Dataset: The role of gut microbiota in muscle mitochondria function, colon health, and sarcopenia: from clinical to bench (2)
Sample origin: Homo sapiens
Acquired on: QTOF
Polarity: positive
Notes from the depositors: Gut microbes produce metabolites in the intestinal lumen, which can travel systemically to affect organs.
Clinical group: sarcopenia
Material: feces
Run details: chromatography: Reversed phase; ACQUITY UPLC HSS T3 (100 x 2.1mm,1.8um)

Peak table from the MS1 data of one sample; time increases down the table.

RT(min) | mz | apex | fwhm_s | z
5.07 | 225.1 | 5.0e2 | 19 | -
5.07 | 653.4 | 4.9e2 | 6 | -
5.07 | 381.2 | 3.3e2 | 16 | -
5.07 | 193.1 | 3.2e2 | 8 | -
5.08 | 961.5 | 7.2e2 | 2 | -
5.08 | 375.3 | 6.0e2 | 3 | -
5.08 | 445.3 | 5.8e2 | 3 | -
5.08 | 702.4 | 5.3e2 | 3 | -
5.08 | 463.3 | 5.3e2 | 3 | -
5.08 | 999.5 | 5.0e2 | 2 | -
5.08 | 265.1 | 3.7e2 | 17 | -
5.08 | 452.3 | 4.0e2 | 6 | -
5.08 | 333.2 | 3.9e2 | 2 | -
5.09 | 367.2 | 1.6e3 | 10 | 1
5.09 | 309.2 | 7.3e2 | 5 | -
5.09 | 239.2 | 4.5e2 | 4 | -
5.10 | 297.2 | 4.7e2 | 13 | -
5.10 | 107.1 | 4.5e2 | 26 | -
5.10 | 381.3 | 4.1e2 | 2 | -
5.11 | 163.1 | 1.0e3 | 5 | -
5.11 | 677.3 | 9.3e2 | 7 | -
5.11 | 130.2 | 3.5e2 | 13 | -
5.12 | 426.3 | 1.4e3 | 3 | 1
5.12 | 196.1 | 8.1e2 | 2 | -
5.12 | 347.2 | 4.8e2 | 12 | -
5.12 | 251.2 | 4.2e2 | 7 | -
5.13 | 547.3 | 1.1e3 | 4 | -
5.13 | 375.2 | 1.0e3 | 4 | -
5.13 | 187.1 | 3.2e2 | 5 | -
5.14 | 329.1 | 1.3e3 | 3 | -
5.14 | 306.1 | 8.2e2 | 3 | -
5.14 | 114.1 | 4.6e2 | 2 | -
5.14 | 242.1 | 4.0e2 | 5 | -
5.14 | 678.4 | 3.2e2 | 7 | -
5.14 | 95.1 | 3.0e2 | 8 | -
5.15 | 384.1 | 1.4e3 | 4 | -
5.15 | 162.0 | 7.2e2 | 3 | -
5.15 | 98.1 | 4.8e2 | 3 | -
5.16 | 563.4 | 3.5e2 | 17 | -
5.16 | 319.2 | 3.3e2 | 3 | -
5.17 | 489.3 | 2.1e3 | 3 | 1
5.17 | 349.2 | 1.8e3 | 4 | -
5.17 | 505.3 | 6.3e2 | 3 | -
5.17 | 291.2 | 4.1e2 | 15 | -
5.17 | 327.2 | 3.4e2 | 10 | -
5.18 | 484.3 | 4.9e2 | 2 | -
5.18 | 251.2 | 4.3e2 | 2 | -
5.18 | 181.1 | 3.8e2 | 17 | -
5.18 | 266.1 | 3.5e2 | 2 | -
5.18 | 349.2 | 5.6e2 | 14 | -
5.18 | 81.1 | 3.7e2 | 12 | -
5.19 | 621.3 | 3.9e2 | 10 | -
5.20 | 710.4 | 1.6e3 | 5 | 1
5.20 | 345.1 | 1.2e3 | 4 | -
5.20 | 369.2 | 5.6e2 | 14 | -
5.20 | 89.1 | 5.2e2 | 15 | -
5.21 | 565.3 | 4.5e2 | 14 | -
5.21 | 333.2 | 3.5e2 | 3 | -
5.21 | 263.0 | 3.4e2 | 11 | -
5.22 | 708.4 | 1.0e3 | 4 | 1
5.22 | 351.2 | 4.8e2 | 18 | -
5.22 | 95.1 | 4.1e2 | 4 | -
5.23 | 113.1 | 3.8e2 | 11 | -
5.23 | 255.2 | 3.5e2 | 7 | -
5.23 | 235.1 | 4.5e2 | 40 | -
5.23 | 251.2 | 4.4e2 | 3 | -
5.23 | 311.2 | 2.9e2 | 3 | -
5.23 | 103.0 | 2.6e2 | 7 | -
5.24 | 224.1 | 4.4e2 | 2 | -
5.24 | 561.2 | 3.8e2 | 5 | -
5.25 | 229.1 | 4.0e2 | 21 | -
5.25 | 392.3 | 4.0e2 | 7 | -
5.25 | 283.2 | 3.1e2 | 10 | -
5.26 | 397.2 | 6.3e2 | 5 | -
5.26 | 307.2 | 5.8e2 | 9 | -
5.26 | 325.2 | 4.2e2 | 43 | -
5.26 | 347.2 | 4.2e2 | 14 | -
5.26 | 81.1 | 4.2e2 | 5 | -
5.26 | 95.1 | 3.5e2 | 11 | -
5.26 | 261.1 | 2.7e2 | 4 | -
5.27 | 124.1 | 6.0e2 | 2 | -
5.27 | 100.0 | 2.8e2 | 5 | -
5.27 | 329.1 | 1.9e3 | 3 | -
5.27 | 124.0 | 9.1e2 | 67 | -
5.27 | 309.2 | 6.5e2 | 4 | -
5.27 | 577.3 | 3.3e2 | 11 | -
5.27 | 211.2 | 3.0e2 | 8 | -
5.28 | 249.2 | 1.6e3 | 4 | -
5.28 | 231.1 | 1.5e3 | 2 | -
5.28 | 263.0 | 1.0e3 | 3 | -
5.28 | 271.1 | 8.3e2 | 3 | -
5.28 | 351.2 | 8.2e2 | 3 | -
5.28 | 266.1 | 8.0e2 | 3 | -
5.28 | 373.2 | 5.0e2 | 4 | -
5.28 | 315.2 | 4.8e2 | 3 | -
5.28 | 265.2 | 4.7e2 | 16 | -
5.28 | 251.2 | 4.2e2 | 11 | -
5.28 | 200.2 | 4.1e2 | 13 | -
5.28 | 445.2 | 3.4e2 | 2 | -
5.28 | 83.0 | 2.5e2 | 6 | -
